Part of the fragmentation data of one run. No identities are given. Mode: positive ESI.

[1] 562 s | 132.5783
high	62.929, 64.926
mid	77.038
low	67.054, 72.937, 90.976, 94.063

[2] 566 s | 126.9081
high	62.923, 64.921
mid	77.030, 90.967
low	65.031, 72.930, 79.047, 89.051, 91.046, 107.038

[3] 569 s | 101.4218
high	62.929, 64.927
mid	77.037, 79.054, 90.975
low	71.929, 80.049, 91.053

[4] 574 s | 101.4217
high	62.929, 64.926
mid	77.038, 90.975
low	65.038, 67.053, 71.928, 72.936, 79.052, 84.080, 89.059, 91.054

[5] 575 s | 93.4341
high	62.928, 64.927
mid	72.936, 77.038, 79.054, 90.975
low	65.037, 84.080, 91.053

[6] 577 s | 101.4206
high	62.928, 64.927
mid	77.038
low	67.053, 71.929, 72.936, 79.053, 90.976

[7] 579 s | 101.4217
high	62.929, 64.927
mid	77.038, 91.053
low	65.038, 72.936, 79.054, 84.959, 90.975

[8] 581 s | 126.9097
high	62.923, 64.921
mid	65.032, 77.032
low	67.048, 71.923, 72.930, 90.968, 91.045

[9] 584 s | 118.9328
high	62.928, 64.926
mid	77.038, 79.054, 90.976
low	67.054, 67.935, 72.936, 91.052

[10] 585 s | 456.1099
high	62.928, 64.926
mid	77.038, 79.054
low	67.053, 72.936, 89.059, 90.976, 107.048, 112.895, 139.914, 158.963

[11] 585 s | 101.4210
high	62.928, 64.926
mid	77.038, 79.054, 90.976, 91.053
low	65.038, 72.936, 89.058

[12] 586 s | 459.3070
high	62.928, 64.927
mid	77.038, 90.975
low	67.053, 72.936, 79.053, 89.058, 91.053, 115.053

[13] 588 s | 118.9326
high	62.929, 64.927
mid	77.037, 90.976
low	67.053, 70.065, 79.054, 81.068, 87.042, 91.053, 105.067

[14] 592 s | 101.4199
high	62.928, 64.927
mid	67.053, 77.038
low	65.037, 70.064, 71.928, 72.936, 79.053, 80.948, 84.959, 89.059, 90.976, 91.055

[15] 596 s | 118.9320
high	62.928, 64.927
mid	65.038, 77.038, 79.053, 90.976, 91.053
low	67.054, 81.070, 106.949, 112.893

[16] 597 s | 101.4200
high	62.929, 64.927
mid	77.038
low	67.054, 71.929, 72.936, 79.054, 90.976, 91.054

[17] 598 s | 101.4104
high	62.922, 64.920
mid	65.032, 77.030, 91.044
low	67.047, 72.930, 79.046, 81.060, 89.051, 90.967

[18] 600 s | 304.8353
high	62.929, 64.927
mid	65.038, 77.038
low	72.080, 72.936, 79.053, 81.070, 90.975, 91.053, 190.911

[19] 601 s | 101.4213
high	62.928, 64.927
mid	77.038, 79.054, 89.059, 90.976, 91.053
low	65.038, 67.054

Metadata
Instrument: 6540 Q-TOF LC/MS
Preparation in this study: Purified toxin standards analysed by reverse-phase LC-MS/MS on an Agilent 6540 Q-TOF.
Run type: standard
Material: azaspiracid AZA-9
Project: MetaboLights MTBLS599 - GNPS Marine toxins spectral database for dereplication purpose
Keywords: GNPS Metabolomics MetaboLights
Repository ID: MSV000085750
